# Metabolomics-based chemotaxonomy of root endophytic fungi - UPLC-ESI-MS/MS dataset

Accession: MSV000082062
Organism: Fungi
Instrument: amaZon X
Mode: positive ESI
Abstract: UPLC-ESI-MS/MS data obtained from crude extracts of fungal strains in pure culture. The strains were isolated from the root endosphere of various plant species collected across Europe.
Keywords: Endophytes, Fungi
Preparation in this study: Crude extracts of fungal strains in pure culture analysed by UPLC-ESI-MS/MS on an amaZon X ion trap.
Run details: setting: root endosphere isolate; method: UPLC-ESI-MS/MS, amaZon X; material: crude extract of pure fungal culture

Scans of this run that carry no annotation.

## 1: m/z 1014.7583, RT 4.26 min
562.9020 139
563.8753 45
564.9462 27
580.9836 158
581.8914 64
582.9445 48
658.9743 209
659.9821 53
676.9612 117
677.9564 35
692.9883 67
694.0020 146
694.2103 38
694.9666 999
695.1307 197
695.3563 27
695.6575 27
695.9771 231
696.2482 43
714.9998 23
724.3303 30
801.1623 60
801.7217 89
802.1183 68
802.4951 24
802.9906 32
995.8202 30
996.8390 24

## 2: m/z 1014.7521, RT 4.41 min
506.9288 431
563.8346 294
609.1160 283
613.9019 792
627.9200 294
628.9296 999
642.3036 410
647.0216 284
661.3651 254
662.2025 506
686.1780 411
697.9615 369
720.9346 769
723.8651 349
746.5543 542
772.8351 347
773.3065 257
789.8372 893
801.9276 321
803.8127 800
804.0442 571
835.7404 355
914.9600 303
947.0532 740
980.1512 410
996.2113 321
996.7036 974
998.1476 539

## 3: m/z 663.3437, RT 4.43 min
308.1470 401
383.9905 204
459.5211 151
485.3335 88
516.9283 533
551.1476 298
551.3916 20
552.2717 135
557.9904 412
607.2401 300
607.4571 999
608.3329 149

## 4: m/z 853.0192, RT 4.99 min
366.2289 13
380.1419 14
383.1602 17
398.1417 271
398.4055 16
399.1730 141
400.1494 15
426.2455 16
531.0981 11
560.3063 11
706.4315 999
706.6072 107
706.8937 12
707.4034 661
707.5938 117
708.4241 187
708.6477 11
709.3501 29
709.5781 11
772.0343 11

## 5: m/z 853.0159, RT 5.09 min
398.0538 163
398.1942 105
399.0842 79
400.3318 57
419.7101 59
423.9276 53
470.0842 53
485.0844 60
526.1152 43
542.0844 74
560.2715 40
561.1505 119
561.3167 45
587.2410 41
631.8663 53
704.0843 42
706.4023 999
706.6584 69
707.4083 813
708.4276 159
708.5994 40
709.5530 86
764.0220 57
770.8665 61
809.9625 44
818.1782 61
834.1661 149
835.0026 91

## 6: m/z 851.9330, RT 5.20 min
372.9576 82
381.8654 92
399.0216 83
465.0527 102
483.0217 91
497.1157 79
528.9904 79
623.8964 89
641.8745 414
642.0428 104
642.8854 453
659.9780 125
698.8973 144
704.4136 188
706.4434 999
707.3396 124
708.3546 99
716.1190 89
726.8686 85
767.6777 86
774.9982 90
793.0534 96
800.3973 91
802.0233 570
815.9796 100
832.0764 643
833.0096 239
834.1641 121

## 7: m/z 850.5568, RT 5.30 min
342.7097 462
356.9620 204
398.1946 535
436.9906 117
465.8683 248
467.4886 85
487.8654 187
492.9296 237
501.2399 123
503.8654 222
516.8033 426
556.8973 134
562.0883 92
602.0225 87
642.0478 374
706.3475 999
707.3795 379
767.5527 212
776.3648 121
788.0443 117
791.0538 391
803.0560 113
805.9277 85
824.6825 336
831.0534 116
832.6086 301
834.5849 138
836.2404 139

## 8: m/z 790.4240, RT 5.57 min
403.7952 68
404.8076 48
405.7840 44
433.6852 44
516.8628 59
547.8566 50
564.8637 122
565.8606 78
593.9160 74
594.8866 47
599.9270 41
611.9843 229
612.9293 92
706.9806 77
708.0286 40
724.9976 170
726.0017 78
743.0624 402
744.0175 207
745.0308 47
754.0261 124
754.9783 48
761.0057 309
762.0752 183
771.0085 48
772.0205 999
773.0317 407
774.0170 135

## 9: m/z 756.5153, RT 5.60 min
369.7523 128
387.8025 304
405.7422 167
423.7649 87
480.8805 169
550.9864 136
563.9357 129
597.1018 129
629.9458 270
638.9908 110
656.8821 91
657.9686 146
658.9217 156
676.0542 137
684.0779 109
694.0906 221
695.0479 102
696.0847 237
710.1755 171
710.9354 128
714.1080 462
719.9935 98
721.0804 91
722.0405 215
728.1664 269
738.0741 999
739.0732 354
740.0481 673

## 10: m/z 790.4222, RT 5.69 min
356.8037 123
374.7525 241
392.8897 201
403.7339 380
404.7476 214
534.8919 111
547.7717 428
559.9592 130
564.9053 178
565.8340 124
576.7414 307
593.8902 271
600.9279 109
611.8388 146
612.1049 135
719.8375 109
725.8968 147
743.1169 300
743.7788 108
744.0670 275
753.0217 111
760.8932 133
761.2151 158
762.0156 103
771.0282 169
771.9474 999
773.0367 351
774.1858 166

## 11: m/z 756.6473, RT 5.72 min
374.8968 389
387.8046 188
390.8347 216
394.1159 217
435.8346 278
521.7717 261
532.9595 408
571.7716 231
624.8652 179
627.0965 404
629.8657 392
644.8970 223
658.0806 494
658.9172 396
665.9658 229
694.0070 463
714.0889 999
721.1486 160
722.0082 428
722.3080 230
723.1162 188
723.3085 246
729.9279 383
737.0701 376
737.9245 641
739.1158 232
740.0173 706
742.5257 343

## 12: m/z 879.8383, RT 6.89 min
389.8734 137
432.9482 220
532.1464 172
532.9914 150
534.0436 303
535.0385 166
585.1469 135
608.1647 163
614.0536 173
693.3641 145
694.3241 145
699.3884 234
721.3773 153
723.4462 153
733.2468 374
749.2969 206
820.3353 186
834.4163 885
835.4701 658
836.3788 353
843.3878 177
851.4249 791
852.4433 587
861.0126 166
862.3372 999
862.5572 140
863.4174 862
864.3558 146

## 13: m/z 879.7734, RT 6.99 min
298.0216 304
373.9933 205
421.8342 211
423.9907 230
503.0245 279
545.1789 425
547.9908 256
557.7412 282
580.2417 399
582.9888 516
584.0642 277
705.6809 266
715.4927 351
733.4280 239
751.1466 357
817.2104 296
834.3205 510
835.5253 273
841.9598 297
851.4415 999
852.4598 215
860.4280 290
861.1158 253
861.3413 244
861.9282 314
862.4470 575
863.1761 826
870.5531 239

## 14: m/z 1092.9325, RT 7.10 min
335.9396 84
337.8514 87
355.9675 180
356.9262 104
381.8788 99
383.9185 102
399.9146 797
400.9382 146
401.9337 243
605.0925 265
728.2042 167
729.1407 121
730.0180 77
744.0601 171
744.2720 190
744.7114 78
745.2626 330
746.3248 490
746.8538 132
747.2723 999
998.1326 67
1057.3015 81
1072.3119 132
1073.0793 74
1073.4414 185
1074.2026 188
1074.4664 321
1075.4191 192

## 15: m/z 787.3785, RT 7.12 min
312.9282 494
337.9053 354
340.8444 464
381.9448 621
382.8595 534
383.9344 473
384.8840 309
399.8086 879
402.9594 352
421.6889 315
613.9908 383
666.2698 557
667.2597 514
672.0084 383
682.3177 504
702.3196 528
710.1308 429
727.7414 597
728.1757 685
729.1871 736
746.0775 999
746.3187 879
747.1249 781
747.3544 982
762.9907 320
764.3866 528
764.6783 315
768.1543 702

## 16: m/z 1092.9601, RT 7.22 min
386.8030 317
451.3976 298
511.4601 505
569.0530 324
604.9284 705
605.1458 441
619.8904 596
620.1764 281
620.9340 404
654.0812 258
664.8403 411
684.8975 265
715.8991 259
727.9592 302
761.2718 379
791.8347 505
812.8120 457
962.2642 512
1029.0227 379
1057.2941 616
1059.7739 334
1062.8027 293
1063.3344 270
1072.9282 401
1073.3450 999
1074.4296 383
1075.3213 514
1076.1797 354

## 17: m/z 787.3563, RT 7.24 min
238.8037 999
296.0842 620
353.0284 266
365.9590 137
366.8664 323
399.8046 300
401.8653 171
405.0210 198
519.8344 179
522.9281 517
536.8344 450
540.6781 308
601.1053 274
628.3967 251
652.7735 225
666.3965 244
705.9985 721
724.1473 222
726.1478 512
740.3033 176
747.3059 247
752.6484 225
755.3348 193
756.3979 226
768.4036 184
770.2467 149
772.9902 195
785.4903 157

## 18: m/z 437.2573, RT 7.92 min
251.1153 47
259.0214 117
302.8876 999
303.9134 256
406.9872 40

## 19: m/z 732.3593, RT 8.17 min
240.9595 272
264.9906 158
283.2722 88
287.8658 93
301.7088 142
318.1409 999
322.8029 125
338.0960 187
338.7643 81
363.9276 107
383.8341 83
384.9282 101
387.0215 125
400.8410 530
403.0015 231
424.9912 98
550.0533 160
554.0475 114
590.3354 79
612.1464 94
656.0074 117
682.3348 120
685.4912 260
695.2715 107
712.4280 125
713.3400 100
714.4244 259
715.1859 194

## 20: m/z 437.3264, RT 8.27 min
302.9956 999
303.2238 101
303.8703 912
417.0841 616
418.9175 42

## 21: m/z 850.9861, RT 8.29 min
289.8968 20
310.9907 14
363.8666 20
383.9190 17
385.8344 13
386.8748 14
436.9655 999
437.9455 147
466.8968 17
502.0492 18
517.8588 16
518.1047 39
519.0282 140
520.0746 78
521.0210 67
599.5344 30
627.7181 18
703.0223 16
716.1479 20
718.2408 17
804.9821 23
807.9914 15
808.8354 15
815.1429 21
831.3625 30
831.6763 23
832.4320 16
833.2422 33

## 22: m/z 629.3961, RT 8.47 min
226.1360 49
257.0057 85
273.9872 197
274.9586 416
275.9662 50
279.9713 43
291.9790 424
292.9471 91
310.1046 65
316.0522 66
338.0292 237
356.0602 156
397.0385 46
425.0074 189
494.1107 86
496.1883 113
524.1707 359
525.2013 65
542.1637 120
584.1643 47
585.2773 104
601.2490 189
602.1996 86
610.1968 45
611.2454 999
612.2123 921
613.2613 247
614.2623 55

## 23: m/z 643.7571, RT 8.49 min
209.1546 14
226.1207 26
268.9439 16
269.9727 19
287.9655 155
288.9379 33
305.9534 134
306.9343 17
310.1957 12
338.0749 50
356.1359 14
425.0901 40
443.1462 22
464.1043 16
482.1321 55
483.1335 20
494.1710 57
495.1104 27
526.1611 13
538.1677 28
597.2257 16
598.2439 44
599.2686 333
600.2655 112
615.2917 36
625.2493 999
626.1829 375
627.1932 65

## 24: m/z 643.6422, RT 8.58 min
226.0984 28
267.9711 14
268.9733 24
269.9083 17
287.9256 160
288.9935 37
305.9470 144
306.9140 16
338.0177 62
356.0900 35
425.1167 35
443.1766 24
464.0856 19
482.1210 55
483.1412 29
494.0975 63
495.1241 18
508.0533 22
526.0896 13
538.1899 29
598.2795 30
599.2652 341
600.2860 103
615.2522 26
616.1892 21
625.2479 999
626.2211 411
627.2318 62

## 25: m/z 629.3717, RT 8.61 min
185.9904 148
187.9592 98
229.9904 113
240.9594 87
274.9060 236
291.9925 212
293.9601 149
297.9279 142
315.9232 348
329.0531 99
337.9811 187
338.1163 80
339.0533 84
425.0593 126
483.0534 86
495.9532 151
496.1049 89
524.0819 180
524.9049 83
542.0530 92
543.0845 137
546.1473 99
583.3875 84
586.3311 130
600.9279 91
611.2287 999
612.2201 590
613.2401 110

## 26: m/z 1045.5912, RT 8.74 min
323.9522 45
337.9545 56
339.9922 53
365.9621 117
382.0080 53
383.9631 944
384.9612 330
385.9904 122
652.3248 46
696.2833 138
697.3351 77
712.3657 53
712.9745 41
713.3970 152
714.1857 663
714.4176 96
715.2545 999
716.3010 362
717.2801 129
825.4044 56
825.7291 74
826.2240 127
826.6691 69
827.0793 46
1026.1393 89
1026.5104 137
1027.1328 61
1027.5520 48

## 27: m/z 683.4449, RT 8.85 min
240.9595 50
257.2128 81
265.0840 34
270.0217 59
282.1848 64
298.8867 36
335.9721 89
336.8024 42
342.9550 77
351.9611 125
352.3829 60
352.9854 999
353.9824 398
386.1183 34
386.8749 138
389.1063 36
446.2719 36
556.1467 51
630.5255 67
638.1791 97
646.2759 44
648.6701 55
664.3087 626
665.0786 38
665.5092 107
666.3233 200
666.6373 642
666.9775 73

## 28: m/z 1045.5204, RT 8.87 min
321.9583 51
337.9304 47
339.9620 49
365.9324 89
366.9929 38
382.0467 58
383.9567 999
384.9521 229
385.9743 133
653.3337 35
678.2820 39
696.3180 144
697.2712 67
712.2779 62
713.0519 47
713.4561 126
714.1965 649
714.3958 150
714.7402 67
715.2920 736
716.2537 225
717.3824 36
826.0356 79
826.4285 77
826.9802 36
1026.0090 37
1026.5060 138
1027.2797 67

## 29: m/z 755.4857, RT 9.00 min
297.8550 26
319.9003 16
339.9674 74
340.8978 20
365.9773 53
366.9315 17
367.9530 17
381.9387 32
383.9169 605
384.9147 131
385.9390 109
653.3232 18
670.2852 19
671.2281 18
696.1953 37
697.1478 22
712.2334 35
712.9844 65
713.2795 88
714.2216 999
714.7785 138
715.2090 263
731.7296 18
732.8267 30
733.6929 22
733.9687 25
737.3441 32
753.4066 39

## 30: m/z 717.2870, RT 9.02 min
214.9280 162
257.9282 203
266.9979 168
269.0151 178
269.9905 191
271.9592 237
297.9153 244
298.9442 256
300.9789 492
313.1161 215
319.8973 156
340.9279 140
341.9905 359
385.9030 501
386.9189 999
387.8596 194
410.4038 140
546.2097 197
574.8768 175
658.2532 162
671.8622 266
673.3344 151
683.2370 165
685.2413 198
697.2352 262
698.1195 222
698.3872 186
699.0568 246
